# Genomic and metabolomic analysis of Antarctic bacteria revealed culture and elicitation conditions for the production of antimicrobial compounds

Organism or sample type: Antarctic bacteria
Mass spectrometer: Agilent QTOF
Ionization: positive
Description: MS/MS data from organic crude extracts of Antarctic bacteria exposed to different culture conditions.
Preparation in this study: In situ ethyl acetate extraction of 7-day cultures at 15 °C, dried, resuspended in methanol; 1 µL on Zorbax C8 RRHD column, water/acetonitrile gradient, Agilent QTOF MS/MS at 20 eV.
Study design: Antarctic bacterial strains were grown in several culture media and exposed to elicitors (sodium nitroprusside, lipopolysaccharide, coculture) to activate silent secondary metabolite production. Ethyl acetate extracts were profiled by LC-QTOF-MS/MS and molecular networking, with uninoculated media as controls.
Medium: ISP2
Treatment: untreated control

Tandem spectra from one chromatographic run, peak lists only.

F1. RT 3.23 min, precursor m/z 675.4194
strong (>30%): 675.423

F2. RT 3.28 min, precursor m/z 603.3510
strong (>30%): 603.355
weak (<5%): 603.475

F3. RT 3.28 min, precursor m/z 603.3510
strong (>30%): 603.356
weak (<5%): 603.629

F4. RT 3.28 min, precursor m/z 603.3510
strong (>30%): 603.353
weak (<5%): 167.993 211.085 319.089 320.078 320.153 327.013 334.063 429.324 515.335 545.481

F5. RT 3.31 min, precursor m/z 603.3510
strong (>30%): 603.356
weak (<5%): 602.926 603.570 603.824

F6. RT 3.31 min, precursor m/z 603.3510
strong (>30%): 603.352
medium (5-30%): 319.076
weak (<5%): 98.100 207.024 284.258 356.238 504.811

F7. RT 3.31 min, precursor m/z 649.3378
strong (>30%): 649.340
weak (<5%): 359.247 392.217 437.822 633.467 646.088

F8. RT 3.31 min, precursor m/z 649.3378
strong (>30%): 649.340
medium (5-30%): 105.066
weak (<5%): 222.139 239.138 243.938 248.050 273.164 352.276 579.768 633.502

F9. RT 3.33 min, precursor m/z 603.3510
strong (>30%): 603.351
weak (<5%): 264.052 335.306 486.434 537.967

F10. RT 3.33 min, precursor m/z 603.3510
strong (>30%): 603.349
weak (<5%): 205.115 265.971 293.210 324.320 543.488 588.497

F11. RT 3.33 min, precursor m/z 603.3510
strong (>30%): 95.079 321.237 365.249 603.345
medium (5-30%): 186.115 247.129 314.277 549.397

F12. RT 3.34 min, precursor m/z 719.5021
strong (>30%): 719.507
medium (5-30%): 435.229 436.230
weak (<5%): 315.739 406.115 413.367 435.918 453.254 489.338 520.692 529.131 535.345 550.524 612.505 672.419

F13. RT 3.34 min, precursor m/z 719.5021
strong (>30%): 435.234 436.236 719.504
weak (<5%): 197.112 255.229 401.942 435.161 437.240 453.274 589.505 686.511

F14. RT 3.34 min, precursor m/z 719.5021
strong (>30%): 435.236
medium (5-30%): 436.238 437.238 453.245
weak (<5%): 59.060 87.041 173.128 438.242 454.235

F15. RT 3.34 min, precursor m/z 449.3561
strong (>30%): 449.360
medium (5-30%): 378.283 433.413
weak (<5%): 410.187

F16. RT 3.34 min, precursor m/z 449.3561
strong (>30%): 449.357
medium (5-30%): 96.080 175.808 337.227 338.242 395.200
weak (<5%): 391.360

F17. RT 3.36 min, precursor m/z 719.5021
strong (>30%): 719.508
medium (5-30%): 435.234
weak (<5%): 436.234

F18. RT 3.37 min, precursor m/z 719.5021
strong (>30%): 435.235
medium (5-30%): 436.237
weak (<5%): 437.241 453.246

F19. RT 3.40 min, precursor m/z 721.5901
strong (>30%): 721.595
weak (<5%): 679.438

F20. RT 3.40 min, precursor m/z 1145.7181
strong (>30%): 1145.721
weak (<5%): 306.089 705.327 862.501 900.621 1138.450 1142.853 1143.238

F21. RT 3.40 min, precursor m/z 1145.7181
strong (>30%): 1145.725
medium (5-30%): 998.641
weak (<5%): 354.329 744.562 793.342 853.570 881.804 922.607 999.674 1080.931 1138.789 1139.240 1139.850 1143.497

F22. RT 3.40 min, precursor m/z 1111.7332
strong (>30%): 1111.738
weak (<5%): 561.318 821.567 919.633 1057.546 1106.523

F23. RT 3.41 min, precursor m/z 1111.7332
strong (>30%): 1111.733
weak (<5%): 166.089 342.110 632.724 658.407 729.356 803.617 964.648 1065.729 1094.732 1105.316

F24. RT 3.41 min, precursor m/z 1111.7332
strong (>30%): 1111.735
weak (<5%): 132.102 296.181 379.914 412.032 481.240 583.098 622.355 628.509 634.112 718.537 759.355 835.456 851.633 865.599 918.662 964.677 966.171 1006.621 1067.700 1093.715 1095.703

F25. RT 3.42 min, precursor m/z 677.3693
strong (>30%): 677.374
weak (<5%): 677.525 677.574

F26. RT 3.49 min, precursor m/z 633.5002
strong (>30%): 633.506
weak (<5%): 59.049 171.090 201.157 293.201 297.081 297.330 489.339 507.146 518.456 563.344 564.715 617.565 618.459 618.563 627.937

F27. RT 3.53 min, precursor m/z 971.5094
strong (>30%): 971.513
weak (<5%): 157.114 401.293 466.159 836.954 964.735 965.431 968.086

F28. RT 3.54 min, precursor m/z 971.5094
strong (>30%): 971.511
weak (<5%): 233.879 237.071 240.055 242.284 430.907 519.375 547.932 557.205 565.349 634.903 672.430 677.562 701.485 714.381 767.899 813.609 858.519 905.904 911.655 964.165 966.258

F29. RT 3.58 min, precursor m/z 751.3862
strong (>30%): 751.389
weak (<5%): 125.095 262.174 437.302 563.450 596.455 693.522 735.731 736.799 748.663 749.127

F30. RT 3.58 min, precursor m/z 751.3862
strong (>30%): 751.388
weak (<5%): 168.092 266.966 266.993 312.026 331.091 337.077 411.092 437.295 467.339 735.382 736.349

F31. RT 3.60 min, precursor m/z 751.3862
strong (>30%): 751.388
weak (<5%): 248.057 649.539 713.623 741.177 747.216 748.332 749.401

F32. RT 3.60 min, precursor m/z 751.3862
strong (>30%): 751.393
medium (5-30%): 261.174
weak (<5%): 411.084 423.754 451.257 495.281 531.052 693.565 748.095

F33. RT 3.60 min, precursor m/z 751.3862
strong (>30%): 751.385
medium (5-30%): 147.095 149.042 289.249 495.300 496.307
weak (<5%): 209.121 322.237 337.130 437.301 453.458 467.222 577.513 615.514 616.491

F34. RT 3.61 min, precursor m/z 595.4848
strong (>30%): 595.490
weak (<5%): 414.034 429.127 529.014 593.739

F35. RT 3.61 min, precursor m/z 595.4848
strong (>30%): 595.493
weak (<5%): 92.047 183.211 371.139 371.219

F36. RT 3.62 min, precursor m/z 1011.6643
strong (>30%): 1011.672
medium (5-30%): 781.478
weak (<5%): 87.049 174.137 459.279 622.906 683.426 699.396 727.417 728.394 735.364 859.725 877.846 927.078 949.168

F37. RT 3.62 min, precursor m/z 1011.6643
strong (>30%): 1011.666
medium (5-30%): 727.404
weak (<5%): 191.106 371.094 377.265 585.406 634.864 671.326 702.847 713.641 726.419 728.411 728.444 729.404 729.434 769.468 858.732 896.837 967.769 997.744 1006.144 1007.192

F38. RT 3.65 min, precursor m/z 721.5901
strong (>30%): 721.595
weak (<5%): 721.419 721.502 721.681 721.997

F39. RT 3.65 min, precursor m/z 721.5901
strong (>30%): 721.596
weak (<5%): 75.042 99.045 131.049 393.201 490.368 617.187 683.413 718.083 718.407

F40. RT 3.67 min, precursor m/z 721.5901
strong (>30%): 721.594
weak (<5%): 59.060 277.209 283.022 349.155 610.402 637.531 719.222

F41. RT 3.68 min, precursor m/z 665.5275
strong (>30%): 665.532
weak (<5%): 357.055 662.709

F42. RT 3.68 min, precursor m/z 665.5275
strong (>30%): 665.532
weak (<5%): 87.046 283.261 297.236 297.283 310.277 402.250 413.072 422.889 524.334 528.519 529.396 573.391 609.390 648.596 661.712

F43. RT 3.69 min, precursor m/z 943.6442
strong (>30%): 943.648
weak (<5%): 255.985 483.495 651.991 756.974 877.830 902.531 939.839

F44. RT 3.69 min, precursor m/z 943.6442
strong (>30%): 943.649
weak (<5%): 341.303 409.277 420.152 437.802 564.345 598.628 641.430 661.560 673.880 685.629 688.501 770.841 773.589 861.154 937.634 940.283 940.749

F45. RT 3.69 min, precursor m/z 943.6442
strong (>30%): 943.650
weak (<5%): 259.170 265.149 279.233 365.199 401.948 421.241 428.268 430.912 519.945 529.335 545.442 615.419 659.389 673.477 744.573 759.385 823.701 846.911 885.771 887.951 937.814

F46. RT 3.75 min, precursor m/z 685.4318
strong (>30%): 685.438
weak (<5%): 685.599

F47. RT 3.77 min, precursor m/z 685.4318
strong (>30%): 685.437
weak (<5%): 675.289

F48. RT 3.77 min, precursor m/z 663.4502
strong (>30%): 439.203 495.267 496.270
medium (5-30%): 57.071 383.140 440.204 551.330 552.331
weak (<5%): 58.073 307.103 327.080 384.144 497.275 553.329

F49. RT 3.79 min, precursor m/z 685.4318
strong (>30%): 685.438
weak (<5%): 685.559 685.737

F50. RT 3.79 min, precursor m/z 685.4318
strong (>30%): 685.436
weak (<5%): 363.140

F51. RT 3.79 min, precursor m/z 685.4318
strong (>30%): 685.438
weak (<5%): 681.317

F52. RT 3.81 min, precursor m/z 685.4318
strong (>30%): 685.437
weak (<5%): 671.016

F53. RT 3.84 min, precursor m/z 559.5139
strong (>30%): 559.518
weak (<5%): 559.385 559.641 559.689

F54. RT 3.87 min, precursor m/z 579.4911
strong (>30%): 579.496
weak (<5%): 55.054 95.082 512.122 512.149 564.490

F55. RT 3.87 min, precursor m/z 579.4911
strong (>30%): 579.496
medium (5-30%): 71.085
weak (<5%): 87.976 281.062 282.281 296.226 315.303 577.125

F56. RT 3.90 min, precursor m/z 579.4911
strong (>30%): 478.707 579.493
medium (5-30%): 478.778
weak (<5%): 274.756 325.277 478.845 543.499 565.068 576.518

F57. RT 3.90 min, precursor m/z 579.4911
strong (>30%): 579.492
medium (5-30%): 57.070 125.019 222.081 253.269 281.300 475.002 537.561 545.498

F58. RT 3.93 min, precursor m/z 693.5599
strong (>30%): 693.564
weak (<5%): 693.392 693.428 693.469

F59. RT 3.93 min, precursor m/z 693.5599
strong (>30%): 693.565
weak (<5%): 341.012 415.309 429.099 662.218 691.801

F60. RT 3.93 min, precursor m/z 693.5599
strong (>30%): 693.562
weak (<5%): 58.073 133.154 215.125 285.251 368.911 374.265 455.331

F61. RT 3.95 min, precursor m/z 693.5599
strong (>30%): 693.567
medium (5-30%): 222.184 663.447 664.321

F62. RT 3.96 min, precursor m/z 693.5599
strong (>30%): 59.049 268.978 551.320
medium (5-30%): 664.463

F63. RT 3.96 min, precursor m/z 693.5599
strong (>30%): 693.555
medium (5-30%): 87.040 354.837 388.274 410.061 600.104 667.158 678.459
